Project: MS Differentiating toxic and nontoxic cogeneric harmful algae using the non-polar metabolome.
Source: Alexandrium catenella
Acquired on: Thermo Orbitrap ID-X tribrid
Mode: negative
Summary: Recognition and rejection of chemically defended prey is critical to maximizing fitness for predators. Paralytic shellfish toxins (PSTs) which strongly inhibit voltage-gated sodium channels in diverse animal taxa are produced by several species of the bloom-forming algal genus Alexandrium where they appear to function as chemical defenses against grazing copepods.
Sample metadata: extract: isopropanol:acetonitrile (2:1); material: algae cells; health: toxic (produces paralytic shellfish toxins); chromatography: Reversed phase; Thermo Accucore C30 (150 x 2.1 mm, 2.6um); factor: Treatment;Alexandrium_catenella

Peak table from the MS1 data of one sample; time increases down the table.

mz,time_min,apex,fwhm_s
637.524,4.82,2.5e5,6
904.583,4.82,2.5e5,6
856.579,4.82,2.3e5,4
291.008,4.82,1.7e5,34
487.020,4.82,1.4e5,34
358.994,4.82,1.3e5,23
273.017,4.82,1.0e5,32
368.999,4.82,1.0e5,7
563.032,4.82,8.2e4,11
403.001,4.82,7.9e4,36
1124.661,4.82,7.3e4,4
704.508,4.82,2.2e5,5
537.018,4.82,9.4e4,24
305.023,4.82,9.3e4,32
855.537,4.82,7.4e4,6
626.492,4.83,1.3e5,4
397.889,4.83,8.8e4,22
408.991,4.83,7.8e4,31
590.515,4.83,7.6e4,4
637.461,4.84,2.2e5,5
513.457,4.84,2.1e5,4
212.911,4.84,1.6e5,9
591.471,4.84,1.3e5,5
423.007,4.84,1.3e5,38
702.500,4.84,1.2e5,6
750.498,4.84,1.1e5,6
566.478,4.84,1.1e5,3
825.573,4.84,1.0e5,6
593.082,4.84,9.1e4,24
250.995,4.84,8.5e4,31
180.973,4.84,8.2e4,8
515.454,4.84,7.0e4,4
821.546,4.85,1.9e5,6
591.572,4.85,1.1e5,6
344.979,4.85,1.0e5,3
649.460,4.85,7.2e4,3
677.515,4.86,1.0e5,6
447.027,4.86,7.4e4,29
950.673,4.87,9.7e4,4
294.950,4.87,6.8e4,4
835.594,4.88,3.8e5,5
847.561,4.88,3.1e5,6
473.005,4.88,9.3e4,44
848.565,4.91,1.8e5,6
505.011,4.91,9.4e4,48
417.017,4.91,9.0e4,34
555.007,4.92,7.4e4,34
581.022,4.92,7.1e4,40
773.534,4.93,1.7e5,7
866.600,4.93,1.0e5,7
337.029,4.93,9.8e4,31
519.027,4.93,9.6e4,48
840.584,4.93,8.6e4,4
350.988,4.93,7.6e4,41
877.512,4.93,7.6e4,4
1064.680,4.93,6.9e4,3
1206.862,4.94,2.7e5,4
987.534,4.94,2.4e5,7
1013.550,4.94,2.2e5,5
967.508,4.94,1.6e5,3
387.026,4.94,1.3e5,37
1175.630,4.94,1.3e5,7
368.999,4.94,1.1e5,6
401.005,4.94,9.4e4,16
242.987,4.94,9.0e4,51
738.498,4.94,7.9e4,3
1021.591,4.94,7.8e4,7
384.935,4.94,7.7e4,22
452.923,4.94,7.0e4,22
159.975,4.95,3.8e5,6
614.492,4.95,2.6e5,3
692.508,4.95,2.0e5,5
156.981,4.95,1.5e5,6
465.268,4.95,1.2e5,4
1089.668,4.95,9.6e4,4
739.516,4.95,9.5e4,9
894.562,4.95,8.4e4,5
547.022,4.95,6.9e4,29
991.631,4.95,3.2e5,5
365.342,4.95,2.0e5,3
1024.566,4.95,9.1e4,5
1232.878,4.95,7.6e4,4
578.515,4.95,7.4e4,2
599.013,4.95,7.1e4,38
803.545,4.96,2.9e5,4
652.484,4.96,1.8e5,3
845.546,4.96,9.8e4,4
580.494,4.97,1.2e5,6
949.548,4.97,1.0e5,6
844.595,4.97,6.8e4,27
315.007,4.98,7.8e4,76
1132.825,4.99,9.9e4,5
920.578,4.99,9.0e4,4
316.948,4.99,8.4e4,23
351.008,4.99,7.6e4,9
787.550,5.00,2.1e5,5
373.010,5.00,1.8e5,31
637.461,5.00,1.5e5,6
226.995,5.00,1.2e5,27
276.992,5.00,1.1e5,28
957.524,5.00,1.0e5,7
308.998,5.01,1.3e5,34
248.996,5.01,7.8e4,32
775.550,5.03,1.9e5,6
465.018,5.03,1.0e5,21
753.512,5.03,8.8e4,6
230.986,5.03,7.8e4,39
627.465,5.03,7.7e4,7
999.534,5.04,2.7e5,7
433.012,5.04,9.7e4,32
695.521,5.05,1.1e5,4
455.014,5.06,1.3e5,57
919.538,5.06,1.2e5,5
650.536,5.06,9.3e4,4
244.986,5.06,8.5e4,36
617.482,5.06,7.0e4,4
851.550,5.07,3.1e5,5
702.500,5.07,2.5e5,5
437.023,5.07,1.3e5,36
1013.550,5.07,9.8e4,4
449.023,5.07,9.7e4,34
218.989,5.07,9.7e4,14
867.545,5.07,9.4e4,5
353.004,5.07,8.9e4,39
451.002,5.07,8.8e4,33
789.529,5.07,7.6e4,4
727.496,5.07,7.4e4,7
341.145,5.07,7.4e4,19
333.018,5.07,6.9e4,43
299.099,5.08,3.5e5,14
716.524,5.08,2.4e5,5
721.468,5.08,1.4e5,12
797.615,5.08,1.1e5,5
771.484,5.08,3.7e5,5
969.524,5.08,9.1e4,7
770.487,5.08,7.8e4,6
773.467,5.08,7.5e4,3
837.559,5.08,7.3e4,5
405.017,5.09,1.5e5,41
877.566,5.09,1.4e5,6
368.999,5.09,8.6e4,13
579.027,5.09,8.5e4,43
440.998,5.09,8.4e4,39
345.104,5.10,2.1e5,14
1005.683,5.10,2.0e5,4
351.008,5.10,8.8e4,13
1173.292,5.12,3.0e5,4
1035.643,5.12,1.3e5,4
662.536,5.12,1.2e5,4
971.666,5.12,1.2e5,9
1045.681,5.12,9.5e4,12
730.524,5.12,7.7e4,4
580.494,5.13,1.5e5,6
799.483,5.13,1.1e5,4
483.009,5.13,8.4e4,36
335.013,5.13,8.1e4,29
619.019,5.13,7.5e4,80
356.998,5.13,7.2e4,12
326.988,5.13,6.9e4,32
981.524,5.14,2.0e5,4
797.500,5.14,1.9e5,6
639.484,5.14,1.4e5,4
728.516,5.14,1.1e5,5
697.048,5.14,7.4e4,28
176.998,5.14,7.2e4,36
729.512,5.15,4.2e5,6
769.547,5.16,4.4e5,4
180.989,5.16,8.3e4,23
640.552,5.16,8.1e4,4
742.539,5.16,7.7e4,5
399.026,5.16,6.9e4,31
951.591,5.17,3.2e5,8
1012.710,5.17,2.4e5,5
451.039,5.17,1.0e5,36
708.540,5.17,8.3e4,3
715.039,5.17,7.5e4,22
369.035,5.17,7.4e4,34
419.032,5.18,9.8e4,32
583.038,5.18,8.5e4,6
401.005,5.18,7.9e4,17
795.563,5.20,2.0e5,6
355.019,5.20,1.5e5,33
323.013,5.20,1.4e5,68
499.020,5.20,7.2e4,39
695.503,5.20,1.5e5,3
1227.670,5.20,9.2e4,6
1086.648,5.21,2.0e5,4
749.534,5.22,2.3e5,4
511.485,5.22,9.0e4,5
638.536,5.22,8.2e4,6
571.497,5.22,7.5e4,7
551.033,5.23,7.9e4,24
584.525,5.23,7.4e4,5
1856.349,5.24,4.2e5,4
1035.643,5.24,2.0e5,4
1924.335,5.24,7.6e4,4
678.500,5.25,4.4e5,4
635.489,5.25,2.4e5,3
665.500,5.25,2.4e5,3
1066.655,5.25,2.0e5,5
1541.165,5.25,9.0e4,4
940.645,5.26,2.1e5,5
1115.609,5.26,1.7e5,7
1253.974,5.26,1.5e5,4
1279.973,5.26,7.1e4,3
1177.724,5.27,2.6e5,4
1490.057,5.27,1.6e5,3
1544.021,5.28,3.3e5,4
969.556,5.28,1.2e5,6
764.581,5.29,3.5e5,5
1859.205,5.29,3.5e5,4
1684.082,5.29,1.3e5,4
1543.026,5.29,7.2e4,3
746.487,5.30,9.4e4,4
587.013,5.30,8.0e4,29
747.484,5.31,3.5e5,3
1132.826,5.31,1.5e5,6
368.999,5.31,7.7e4,13
1024.518,5.33,2.5e5,5
1836.061,5.33,1.3e5,5
1089.505,5.33,1.3e5,6
1008.535,5.33,1.0e5,3
1050.546,5.33,8.5e4,3
331.002,5.33,8.1e4,9
1840.069,5.33,7.3e4,4
1930.049,5.33,7.3e4,4
704.516,5.33,7.2e4,5
1570.037,5.33,8.3e4,4
1069.667,5.34,2.0e5,5
773.500,5.34,1.7e5,4
705.512,5.34,1.7e5,5
664.309,5.34,1.1e5,6
212.911,5.34,8.2e4,8
1036.530,5.34,7.1e4,4
1894.075,5.35,1.4e5,2
722.503,5.35,8.6e4,4
1012.710,5.35,7.4e4,3
775.558,5.36,3.5e5,6
1403.848,5.37,2.0e5,4
843.545,5.37,9.4e4,4
1518.060,5.37,8.9e4,3
676.513,5.37,8.0e4,2
194.989,5.37,7.7e4,3
967.508,5.37,7.5e4,6
1354.006,5.38,3.3e5,3
796.503,5.38,2.8e5,4
570.510,5.38,1.4e5,5
248.961,5.38,1.1e5,4
843.490,5.38,1.0e5,4
1592.040,5.38,9.9e4,4
401.005,5.38,7.4e4,13
712.506,5.38,7.3e4,3
987.562,5.38,7.0e4,5
905.652,5.39,3.9e5,4
900.658,5.39,3.4e5,5
1059.493,5.39,2.3e5,9
971.665,5.39,2.1e5,8
1326.012,5.39,1.6e5,3
1624.047,5.39,1.3e5,4
871.634,5.39,1.1e5,5
626.536,5.39,8.3e4,3
549.018,5.39,8.1e4,9
611.033,5.39,7.7e4,55
675.476,5.40,3.8e5,4
929.493,5.40,2.7e5,4
1015.565,5.40,1.4e5,4
1045.681,5.40,1.3e5,12
667.515,5.40,6.9e4,6
895.577,5.41,2.9e5,6
1908.065,5.41,2.8e5,4
817.561,5.41,2.5e5,5
986.513,5.41,1.8e5,5
170.833,5.41,1.6e5,7
1051.527,5.41,1.4e5,9
1163.709,5.41,1.1e5,11
1609.036,5.41,1.1e5,3
1584.017,5.41,1.0e5,3
481.013,5.41,7.7e4,8
992.508,5.42,3.5e5,7
915.552,5.42,2.6e5,4
1848.045,5.42,2.3e5,4
168.836,5.42,1.4e5,5
1002.553,5.42,1.2e5,6
173.435,5.43,2.4e5,7
923.509,5.43,1.7e5,7
924.512,5.43,1.3e5,6
1752.116,5.43,1.2e5,3
864.487,5.43,1.1e5,4
1398.776,5.43,8.4e4,2
159.979,5.43,7.0e4,9
818.564,5.44,2.5e5,5
1726.100,5.44,2.4e5,4
159.975,5.44,1.7e5,14
972.669,5.44,1.4e5,8
1013.514,5.44,1.1e5,4
1164.712,5.44,1.0e5,19
978.170,5.44,8.7e4,5
923.519,5.44,1.4e5,7
1839.067,5.44,1.4e5,10
864.477,5.44,9.7e4,6
830.599,5.44,9.3e4,4
999.534,5.45,4.0e5,6
916.535,5.45,2.2e5,3
1892.070,5.45,1.5e5,4
1380.021,5.45,1.4e5,6
957.561,5.45,1.3e5,3
507.443,5.45,1.1e5,6
172.830,5.45,1.0e5,6
1046.684,5.45,8.0e4,13
941.567,5.45,7.5e4,7
1041.581,5.46,2.5e5,5
858.595,5.46,2.5e5,6
1289.905,5.46,2.0e5,3
1650.064,5.46,2.0e5,4
981.522,5.46,1.7e5,7
1352.029,5.46,1.5e5,5
1235.895,5.46,1.5e5,3
1061.623,5.46,1.4e5,6
1060.496,5.46,1.1e5,9
467.284,5.46,1.1e5,5
162.982,5.46,7.3e4,16
1877.042,5.46,7.3e4,3
1305.900,5.47,1.5e5,4
1039.518,5.47,1.4e5,3
1634.068,5.47,1.2e5,4
1033.881,5.47,1.2e5,3
411.384,5.47,8.6e4,13
351.008,5.47,7.9e4,3
367.358,5.47,7.7e4,6
551.037,5.48,9.4e4,7
917.538,5.48,7.5e4,3
887.626,5.48,7.4e4,4
633.557,5.49,3.7e5,4
1273.873,5.49,2.3e5,4
822.519,5.49,2.0e5,7
1592.021,5.49,8.8e4,4
1505.094,5.49,8.3e4,3
156.981,5.49,7.7e4,12
954.515,5.50,3.3e5,4
1131.604,5.50,9.0e4,4
415.021,5.50,8.2e4,55
827.539,5.51,1.8e5,4
1432.036,5.51,1.6e5,5
1405.040,5.51,1.3e5,4
495.443,5.51,8.4e4,4
213.015,5.51,7.4e4,16
579.027,5.51,7.4e4,15
531.027,5.51,7.2e4,17
946.653,5.51,7.0e4,14
1406.037,5.52,3.7e5,5
881.575,5.52,2.5e5,4
1019.501,5.52,1.8e5,5
592.449,5.52,9.7e4,7
351.008,5.53,7.1e4,2
501.000,5.53,7.1e4,15
299.099,5.54,3.2e5,18
355.019,5.54,1.4e5,16
955.655,5.54,1.1e5,5
595.541,5.54,9.7e4,6
929.639,5.54,7.5e4,4
341.145,5.54,7.5e4,11
499.020,5.54,7.1e4,12
204.989,5.55,1.0e5,16
593.082,5.55,9.6e4,9
1009.555,5.55,8.7e4,5
333.017,5.55,8.2e4,8
665.042,5.55,7.6e4,19
533.043,5.55,7.2e4,18
319.002,5.55,6.9e4,13
771.563,5.56,3.0e5,5
323.013,5.56,1.3e5,14
212.911,5.56,1.1e5,7
809.579,5.56,8.1e4,7
218.988,5.56,7.0e4,6
236.996,5.57,7.9e4,14
417.017,5.57,7.5e4,14
384.935,5.57,7.4e4,12
295.001,5.57,7.4e4,12
209.004,5.57,6.9e4,8
345.104,5.58,1.6e5,23
1035.532,5.58,7.9e4,4
597.017,5.58,7.6e4,26
365.004,5.58,7.4e4,14
385.010,5.58,6.9e4,19
969.551,5.59,2.8e5,5
789.565,5.59,2.4e5,5
696.471,5.59,1.5e5,3
241.011,5.59,1.0e5,18
515.016,5.59,8.9e4,71
351.008,5.59,7.9e4,4
759.488,5.59,7.3e4,4
691.500,5.60,3.4e5,4
1153.943,5.60,1.6e5,3
645.495,5.60,9.6e4,6
337.029,5.60,8.3e4,18
677.572,5.60,7.2e4,4
628.484,5.61,3.8e5,4
787.594,5.61,2.5e5,4
695.032,5.61,7.3e4,9
280.983,5.61,7.2e4,15
